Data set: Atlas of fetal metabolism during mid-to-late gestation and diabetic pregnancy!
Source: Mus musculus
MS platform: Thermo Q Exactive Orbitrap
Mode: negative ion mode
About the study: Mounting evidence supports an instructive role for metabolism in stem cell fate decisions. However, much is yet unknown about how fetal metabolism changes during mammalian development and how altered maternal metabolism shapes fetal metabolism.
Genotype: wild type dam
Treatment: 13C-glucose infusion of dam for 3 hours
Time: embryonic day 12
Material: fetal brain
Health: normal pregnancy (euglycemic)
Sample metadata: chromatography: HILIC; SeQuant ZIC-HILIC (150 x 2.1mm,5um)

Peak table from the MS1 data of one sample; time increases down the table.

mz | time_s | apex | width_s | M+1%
336.0590 | 360 | 2.0e4 | 16 | -
181.0621 | 360 | 2.0e4 | 16 | -
93.0331 | 360 | 1.8e4 | 86 | -
138.0384 | 363 | 1.4e5 | 25 | -
211.0381 | 363 | 1.0e5 | 25 | -
182.9906 | 363 | 9.8e4 | 77 | -
338.0026 | 363 | 7.1e4 | 16 | -
114.0674 | 363 | 7.1e4 | 28 | -
544.2250 | 363 | 6.8e4 | 13 | -
350.0925 | 363 | 5.2e4 | 19 | -
114.0231 | 363 | 5.0e4 | 19 | -
180.0905 | 363 | 4.9e4 | 25 | -
252.0649 | 363 | 4.0e4 | 25 | -
294.0867 | 363 | 4.0e4 | 25 | -
114.0181 | 363 | 2.4e4 | 162 | -
191.0905 | 363 | 2.2e4 | 32 | -
130.0131 | 363 | 2.2e4 | 73 | -
255.0342 | 363 | 1.9e4 | 19 | -
94.9759 | 363 | 1.7e4 | 134 | -
171.9988 | 363 | 1.4e4 | 13 | -
295.0830 | 366 | 1.4e5 | 32 | 16
206.0292 | 366 | 1.0e5 | 98 | -
363.1524 | 366 | 9.3e4 | 19 | -
137.0350 | 366 | 7.0e4 | 25 | -
522.2436 | 366 | 6.7e4 | 13 | -
220.0814 | 366 | 4.2e4 | 22 | -
552.2574 | 366 | 4.1e4 | 16 | -
175.0235 | 366 | 3.5e4 | 25 | -
304.0792 | 366 | 3.1e4 | 13 | -
159.0760 | 366 | 3.0e4 | 19 | -
203.0914 | 366 | 2.8e4 | 28 | -
182.9795 | 366 | 2.7e4 | 54 | -
326.0607 | 366 | 2.7e4 | 13 | -
429.1501 | 366 | 2.4e4 | 73 | -
273.0275 | 366 | 2.1e4 | 13 | -
205.0703 | 366 | 1.9e4 | 19 | -
224.0552 | 366 | 1.9e4 | 13 | -
245.1132 | 369 | 1.3e5 | 25 | -
159.0396 | 369 | 9.0e4 | 19 | -
183.0300 | 369 | 8.2e4 | 48 | -
339.1909 | 369 | 4.2e4 | 13 | -
193.0341 | 369 | 3.7e4 | 28 | -
175.0711 | 369 | 3.6e4 | 25 | -
160.0599 | 369 | 3.6e4 | 29 | -
356.0643 | 369 | 3.3e4 | 13 | -
160.0235 | 369 | 2.7e4 | 140 | -
177.0392 | 369 | 2.2e4 | 114 | -
141.0654 | 369 | 2.2e4 | 19 | -
155.9923 | 369 | 2.0e4 | 25 | -
336.9880 | 369 | 1.9e4 | 41 | -
166.0322 | 369 | 1.8e4 | 38 | -
417.1499 | 369 | 1.8e4 | 13 | -
502.2749 | 372 | 6.6e4 | 19 | -
120.0651 | 372 | 4.5e4 | 25 | -
365.1187 | 372 | 3.9e4 | 13 | -
524.2568 | 372 | 3.8e4 | 16 | -
347.0569 | 372 | 3.6e4 | 16 | -
184.9515 | 372 | 3.0e4 | 73 | -
222.0608 | 372 | 2.9e4 | 16 | -
88.0025 | 372 | 2.9e4 | 89 | -
201.1231 | 372 | 2.6e4 | 16 | -
180.5463 | 372 | 2.5e4 | 12 | -
101.0116 | 372 | 2.5e4 | 19 | -
96.9831 | 372 | 2.4e4 | 185 | -
264.0887 | 372 | 2.4e4 | 16 | -
170.0808 | 372 | 2.1e4 | 118 | -
361.1241 | 372 | 1.9e4 | 12 | -
663.3795 | 372 | 1.9e4 | 12 | -
132.0651 | 372 | 1.5e4 | 12 | -
262.1287 | 375 | 2.2e5 | 19 | 9
73.0280 | 375 | 2.1e5 | 25 | -
141.0153 | 375 | 1.5e5 | 22 | -
135.0440 | 375 | 1.5e5 | 16 | -
134.9863 | 375 | 1.4e5 | 22 | -
160.0963 | 375 | 1.2e5 | 22 | -
203.1024 | 375 | 1.2e5 | 22 | -
383.2020 | 375 | 1.2e5 | 19 | -
99.0436 | 375 | 1.1e5 | 25 | -
185.0053 | 375 | 1.1e5 | 22 | -
327.1582 | 375 | 9.6e4 | 25 | 13
225.0368 | 375 | 9.2e4 | 19 | -
96.9759 | 375 | 8.9e4 | 245 | -
178.1071 | 375 | 7.8e4 | 22 | -
544.3065 | 375 | 7.8e4 | 16 | 24
83.0123 | 375 | 7.6e4 | 28 | -
204.0865 | 375 | 5.4e4 | 22 | -
356.1186 | 375 | 4.0e4 | 28 | -
381.2227 | 375 | 3.6e4 | 16 | -
355.0505 | 375 | 3.2e4 | 28 | -
224.9980 | 375 | 3.1e4 | 19 | -
365.1913 | 375 | 3.1e4 | 13 | -
94.9544 | 375 | 2.9e4 | 185 | -
290.0679 | 375 | 2.8e4 | 16 | -
97.0255 | 375 | 2.2e4 | 16 | -
191.0547 | 375 | 1.8e4 | 38 | -
158.1171 | 378 | 1.7e5 | 22 | -
173.0806 | 378 | 1.4e5 | 22 | -
309.0452 | 378 | 8.2e4 | 25 | -
345.1024 | 378 | 7.6e4 | 16 | -
236.0764 | 378 | 6.4e4 | 32 | -
206.1019 | 378 | 4.8e4 | 22 | -
326.0716 | 378 | 3.7e4 | 22 | -
182.9736 | 378 | 3.5e4 | 296 | -
542.3273 | 378 | 3.4e4 | 13 | -
101.0340 | 378 | 3.0e4 | 16 | -
182.9460 | 378 | 2.7e4 | 93 | -
195.0736 | 378 | 2.2e4 | 13 | -
144.1015 | 378 | 2.2e4 | 19 | -
325.0399 | 378 | 2.1e4 | 28 | -
222.1839 | 378 | 1.9e4 | 19 | -
116.0337 | 382 | 1.9e5 | 25 | -
372.1135 | 382 | 1.8e5 | 19 | -
135.0230 | 382 | 1.3e5 | 35 | -
278.0555 | 382 | 1.1e5 | 16 | -
197.0207 | 382 | 1.0e5 | 22 | -
134.9877 | 382 | 8.5e4 | 41 | -
135.0711 | 382 | 8.2e4 | 22 | -
296.1339 | 382 | 7.1e4 | 19 | -
293.0481 | 382 | 4.9e4 | 13 | -
190.0131 | 382 | 4.0e4 | 19 | -
135.0491 | 382 | 3.8e4 | 32 | -
184.9889 | 382 | 3.1e4 | 54 | -
157.0116 | 382 | 2.9e4 | 32 | -
315.0918 | 382 | 2.5e4 | 12 | -
353.0884 | 382 | 2.5e4 | 13 | -
227.1024 | 382 | 2.1e4 | 99 | -
166.0780 | 382 | 1.9e4 | 38 | -
166.0646 | 382 | 1.4e4 | 16 | -
140.9177 | 385 | 1.1e5 | 16 | -
271.0662 | 385 | 1.1e5 | 19 | -
142.9157 | 385 | 8.7e4 | 19 | -
158.9815 | 385 | 7.4e4 | 12 | -
184.9667 | 385 | 5.0e4 | 67 | -
323.0778 | 385 | 3.7e4 | 12 | -
335.0495 | 385 | 3.1e4 | 13 | -
252.9343 | 385 | 3.1e4 | 26 | -
406.1467 | 385 | 1.9e4 | 13 | -
146.0807 | 388 | 2.3e5 | 22 | -
96.9569 | 388 | 4.5e4 | 16 | -
256.0583 | 388 | 3.9e4 | 19 | -
419.0896 | 388 | 3.4e4 | 16 | -
309.0622 | 388 | 3.0e4 | 12 | -
209.0689 | 388 | 3.0e4 | 13 | -
254.9322 | 388 | 2.8e4 | 16 | -
406.1271 | 388 | 2.7e4 | 28 | -
252.0535 | 388 | 2.4e4 | 13 | -
136.8901 | 388 | 2.3e4 | 26 | -
357.0663 | 388 | 1.9e4 | 39 | -
428.1028 | 388 | 1.8e4 | 13 | -
168.0167 | 388 | 1.5e4 | 12 | -
80.9153 | 391 | 2.2e5 | 26 | -
78.9173 | 391 | 2.1e5 | 26 | -
316.0024 | 391 | 1.6e5 | 19 | -
318.0004 | 391 | 1.5e5 | 19 | -
174.0393 | 391 | 1.4e5 | 32 | -
226.0379 | 391 | 1.0e5 | 25 | -
192.9870 | 391 | 7.4e4 | 19 | -
254.0323 | 391 | 6.7e4 | 16 | -
282.1184 | 391 | 6.6e4 | 26 | -
216.9528 | 391 | 6.5e4 | 16 | -
96.9782 | 391 | 6.5e4 | 19 | -
214.9546 | 391 | 6.1e4 | 16 | -
359.0469 | 391 | 6.0e4 | 19 | -
307.0658 | 391 | 4.8e4 | 22 | -
248.9442 | 391 | 3.6e4 | 13 | -
159.5409 | 391 | 3.6e4 | 19 | -
258.9814 | 391 | 3.6e4 | 16 | -
260.9792 | 391 | 3.5e4 | 16 | -
127.0246 | 391 | 3.3e4 | 16 | -
211.0823 | 391 | 3.2e4 | 19 | -
205.0364 | 391 | 3.2e4 | 13 | -
187.0366 | 391 | 2.7e4 | 13 | -
200.0549 | 391 | 2.4e4 | 16 | -
290.9898 | 391 | 2.3e4 | 22 | -
378.0958 | 391 | 2.3e4 | 16 | -
303.0007 | 391 | 2.2e4 | 13 | -
315.9833 | 391 | 2.2e4 | 19 | -
288.9918 | 391 | 2.1e4 | 22 | -
179.8406 | 391 | 1.6e4 | 19 | -
94.9235 | 394 | 2.1e5 | 16 | -
215.0315 | 394 | 1.7e5 | 19 | 16
210.9816 | 394 | 1.3e5 | 60 | -
164.8346 | 394 | 1.0e5 | 22 | -
294.9923 | 394 | 9.7e4 | 26 | -
134.8931 | 394 | 7.4e4 | 32 | -
201.0755 | 394 | 7.3e4 | 19 | -
196.0637 | 394 | 7.1e4 | 26 | -
132.8663 | 394 | 7.1e4 | 39 | -
218.9396 | 394 | 5.4e4 | 19 | -
273.1003 | 394 | 5.3e4 | 19 | -
256.0293 | 394 | 5.2e4 | 13 | -
98.9545 | 394 | 4.2e4 | 16 | -
168.8348 | 394 | 4.0e4 | 32 | -
138.8739 | 394 | 3.5e4 | 13 | -
269.9611 | 394 | 3.4e4 | 29 | -
226.9580 | 394 | 3.4e4 | 29 | -
220.9365 | 394 | 3.4e4 | 16 | -
134.8634 | 394 | 3.4e4 | 35 | -
221.0515 | 394 | 2.9e4 | 16 | -
269.0135 | 394 | 2.8e4 | 29 | -
108.9004 | 394 | 2.7e4 | 13 | -
203.0546 | 394 | 2.7e4 | 13 | -
174.0110 | 394 | 2.7e4 | 57 | -
110.8974 | 394 | 2.6e4 | 13 | -
293.9962 | 394 | 2.6e4 | 36 | -
136.8614 | 394 | 2.1e4 | 26 | -
256.8778 | 394 | 1.7e4 | 16 | -
161.0077 | 398 | 1.9e5 | 29 | -
209.9329 | 398 | 1.8e5 | 26 | -
572.0778 | 398 | 1.7e5 | 20 | 23
330.9177 | 398 | 1.7e5 | 16 | 28
312.9073 | 398 | 1.7e5 | 19 | 31
288.9081 | 398 | 1.4e5 | 26 | -
130.9557 | 398 | 1.2e5 | 16 | -
133.0506 | 398 | 1.1e5 | 214 | -
347.1017 | 398 | 1.1e5 | 23 | -
96.9935 | 398 | 1.0e5 | 19 | -
139.9830 | 398 | 7.8e4 | 22 | -
304.0148 | 398 | 7.7e4 | 19 | -
214.9952 | 398 | 7.7e4 | 29 | -
348.0859 | 398 | 6.5e4 | 19 | -
170.8319 | 398 | 6.5e4 | 32 | -
152.8821 | 398 | 5.7e4 | 19 | -
150.8850 | 398 | 5.5e4 | 13 | -
244.0219 | 398 | 5.5e4 | 26 | -
306.0118 | 398 | 5.2e4 | 23 | -
329.9212 | 398 | 4.9e4 | 13 | -
132.9528 | 398 | 4.7e4 | 13 | -
311.9109 | 398 | 4.5e4 | 19 | -
96.9206 | 398 | 4.2e4 | 19 | -
172.8287 | 398 | 3.8e4 | 26 | -
98.9915 | 398 | 3.8e4 | 16 | -
201.0159 | 398 | 3.7e4 | 29 | -
342.0727 | 398 | 3.6e4 | 16 | -
417.1780 | 398 | 3.0e4 | 23 | -
245.0060 | 398 | 2.9e4 | 35 | -
255.8805 | 398 | 2.9e4 | 16 | -
361.9731 | 398 | 2.7e4 | 13 | -
268.9005 | 398 | 2.7e4 | 23 | -
253.8827 | 398 | 2.5e4 | 19 | -
127.0134 | 398 | 1.6e4 | 16 | -
199.8037 | 401 | 2.0e5 | 26 | -
299.9916 | 401 | 1.0e5 | 16 | -
326.0635 | 401 | 8.9e4 | 16 | -
211.9300 | 401 | 8.3e4 | 26 | -
232.9235 | 401 | 7.4e4 | 26 | -
346.0062 | 401 | 5.6e4 | 16 | -
418.1109 | 401 | 5.1e4 | 23 | -
201.8007 | 401 | 5.1e4 | 22 | -
390.9801 | 401 | 4.8e4 | 29 | -
287.9106 | 401 | 4.5e4 | 23 | -
285.5354 | 401 | 4.2e4 | 26 | -
212.9270 | 401 | 4.1e4 | 23 | -
332.8582 | 401 | 4.1e4 | 19 | -
330.8602 | 401 | 4.0e4 | 19 | -
227.0861 | 401 | 3.9e4 | 26 | -
96.9438 | 401 | 3.8e4 | 23 | -
301.9886 | 401 | 3.7e4 | 16 | -
74.9604 | 401 | 3.0e4 | 26 | -
358.1244 | 401 | 2.8e4 | 32 | -
242.1326 | 401 | 2.8e4 | 13 | -
364.8876 | 401 | 2.8e4 | 16 | -
227.0310 | 401 | 2.8e4 | 32 | -
216.9922 | 401 | 2.4e4 | 23 | -
259.0580 | 401 | 2.3e4 | 13 | -
453.1203 | 401 | 2.3e4 | 13 | -
325.0936 | 401 | 2.3e4 | 16 | -
72.9916 | 401 | 2.1e4 | 73 | -
406.9009 | 401 | 2.0e4 | 20 | -
139.0054 | 401 | 1.9e4 | 17 | -
74.9923 | 401 | 1.8e4 | 122 | -
308.0977 | 404 | 2.0e5 | 23 | 17
290.0872 | 404 | 9.8e4 | 20 | -
176.0551 | 404 | 8.8e4 | 20 | -
364.9836 | 404 | 7.1e4 | 26 | -
131.0447 | 404 | 6.5e4 | 26 | -
228.0267 | 404 | 5.6e4 | 17 | -
262.9949 | 404 | 5.4e4 | 16 | -
223.0673 | 404 | 5.4e4 | 16 | -
260.9971 | 404 | 5.2e4 | 16 | -
185.0110 | 404 | 4.6e4 | 20 | -
372.9693 | 404 | 4.4e4 | 39 | -
180.9897 | 404 | 3.6e4 | 36 | -
255.8213 | 404 | 3.6e4 | 32 | -
257.8181 | 404 | 2.9e4 | 35 | -
225.0643 | 404 | 2.8e4 | 13 | -
423.9836 | 404 | 2.6e4 | 17 | -
171.0761 | 404 | 1.8e4 | 13 | -
176.0082 | 407 | 1.8e5 | 17 | -
181.0705 | 407 | 1.6e5 | 23 | -
292.0153 | 407 | 1.5e5 | 16 | -
144.0048 | 407 | 1.3e5 | 36 | -
189.0868 | 407 | 1.1e5 | 19 | -
288.1192 | 407 | 1.1e5 | 19 | -
193.0120 | 407 | 8.6e4 | 13 | -
247.0394 | 407 | 4.7e4 | 35 | -
224.0116 | 407 | 4.0e4 | 26 | -
274.1765 | 407 | 3.8e4 | 13 | -
300.0009 | 407 | 3.8e4 | 13 | -
118.0834 | 407 | 3.7e4 | 19 | -
263.0875 | 407 | 3.0e4 | 19 | -
321.0478 | 407 | 3.0e4 | 13 | -
318.0113 | 407 | 2.7e4 | 13 | -
94.9914 | 407 | 2.7e4 | 39 | -
339.0730 | 407 | 2.7e4 | 13 | -
216.0289 | 407 | 2.3e4 | 16 | -
249.0563 | 407 | 2.2e4 | 20 | -
179.0180 | 407 | 1.8e4 | 16 | -
181.9646 | 410 | 1.7e5 | 13 | -
369.0148 | 410 | 1.3e5 | 16 | -
395.0109 | 410 | 1.1e5 | 19 | -
391.1080 | 410 | 8.1e4 | 16 | -
235.9524 | 410 | 5.6e4 | 19 | -
256.0486 | 410 | 5.5e4 | 29 | -
298.0279 | 410 | 4.8e4 | 13 | -
385.1143 | 410 | 4.6e4 | 13 | -
72.0076 | 410 | 4.5e4 | 19 | -
189.0754 | 410 | 4.5e4 | 39 | -
74.0232 | 410 | 4.3e4 | 29 | -
319.0023 | 410 | 4.2e4 | 19 | -
177.0391 | 410 | 4.0e4 | 23 | -
321.0001 | 410 | 3.4e4 | 13 | -
216.0498 | 410 | 3.2e4 | 23 | -
322.0946 | 410 | 3.1e4 | 29 | -
182.0207 | 410 | 3.1e4 | 23 | -
394.0144 | 410 | 3.1e4 | 13 | -
158.0427 | 410 | 2.9e4 | 17 | -
210.0324 | 410 | 2.8e4 | 36 | -
382.9943 | 410 | 2.3e4 | 17 | -
253.0853 | 410 | 1.8e4 | 16 | -
209.0655 | 410 | 1.6e4 | 16 | -
387.0766 | 414 | 2.1e5 | 20 | 16
299.0236 | 414 | 2.0e5 | 29 | -
377.0006 | 414 | 1.7e5 | 20 | 14
239.0762 | 414 | 1.4e5 | 22 | -
381.0709 | 414 | 1.2e5 | 23 | -
435.1338 | 414 | 1.0e5 | 16 | -
310.0770 | 414 | 9.0e4 | 16 | -
182.9560 | 414 | 8.1e4 | 16 | -
195.0591 | 414 | 7.4e4 | 16 | -
399.0936 | 414 | 7.3e4 | 16 | -
298.9707 | 414 | 5.3e4 | 16 | -
299.9679 | 414 | 4.7e4 | 13 | -
229.0818 | 414 | 4.5e4 | 41 | -
376.0042 | 414 | 4.4e4 | 16 | -
376.0649 | 414 | 4.3e4 | 16 | -
302.0719 | 414 | 4.3e4 | 13 | -
431.1024 | 414 | 3.0e4 | 13 | -
118.0631 | 414 | 2.3e4 | 19 | -
195.0645 | 414 | 1.5e4 | 13 | -
521.0314 | 417 | 1.8e5 | 12 | -
282.0504 | 417 | 1.6e5 | 13 | -
190.0309 | 417 | 1.2e5 | 23 | -
401.9447 | 417 | 9.6e4 | 13 | -
646.0465 | 417 | 9.1e4 | 12 | -
396.0170 | 417 | 7.1e4 | 28 | -
195.0781 | 417 | 6.9e4 | 19 | -
443.1196 | 417 | 4.9e4 | 16 | -
585.1225 | 417 | 3.7e4 | 19 | -
507.1480 | 417 | 2.3e4 | 12 | -
320.0638 | 420 | 1.6e5 | 56 | -
771.0604 | 420 | 8.3e4 | 12 | -
168.0417 | 420 | 8.2e4 | 31 | -
231.0976 | 420 | 7.6e4 | 29 | -
306.0852 | 420 | 6.5e4 | 15 | -
896.0749 | 420 | 6.2e4 | 19 | -
314.0177 | 420 | 5.6e4 | 28 | -
155.0083 | 420 | 5.5e4 | 25 | -
222.0608 | 420 | 5.0e4 | 25 | -
327.0854 | 420 | 3.5e4 | 45 | -
334.0801 | 420 | 3.4e4 | 12 | -
999.1072 | 423 | 1.9e5 | 16 | -
159.0647 | 423 | 8.6e4 | 32 | -
128.0060 | 423 | 5.1e4 | 22 | -
198.0063 | 423 | 5.1e4 | 31 | -
330.0754 | 423 | 4.6e4 | 38 | -
249.0320 | 427 | 1.3e5 | 19 | -
343.0803 | 427 | 1.2e5 | 28 | -
207.9885 | 427 | 8.8e4 | 25 | -
936.5994 | 427 | 6.6e4 | 13 | -
811.5851 | 427 | 5.7e4 | 16 | -
226.0472 | 427 | 5.6e4 | 19 | -
197.9741 | 427 | 5.6e4 | 34 | -
93.9711 | 427 | 5.2e4 | 15 | -
119.9743 | 427 | 4.7e4 | 16 | -
205.0340 | 427 | 4.5e4 | 25 | -
254.0330 | 427 | 4.3e4 | 34 | -
304.0694 | 427 | 4.2e4 | 22 | -
179.9959 | 427 | 3.5e4 | 15 | -
165.9943 | 427 | 2.6e4 | 19 | -
90.0454 | 430 | 2.2e5 | 9 | -
250.0193 | 430 | 2.2e5 | 22 | -
506.1228 | 430 | 1.9e5 | 19 | -
197.0208 | 430 | 1.8e5 | 25 | -
167.9958 | 430 | 1.2e5 | 22 | -
125.9634 | 430 | 1.1e5 | 22 | -
106.9791 | 430 | 7.7e4 | 22 | -
631.1369 | 430 | 6.8e4 | 16 | -
149.9851 | 430 | 6.7e4 | 15 | -
270.0280 | 430 | 6.6e4 | 16 | -
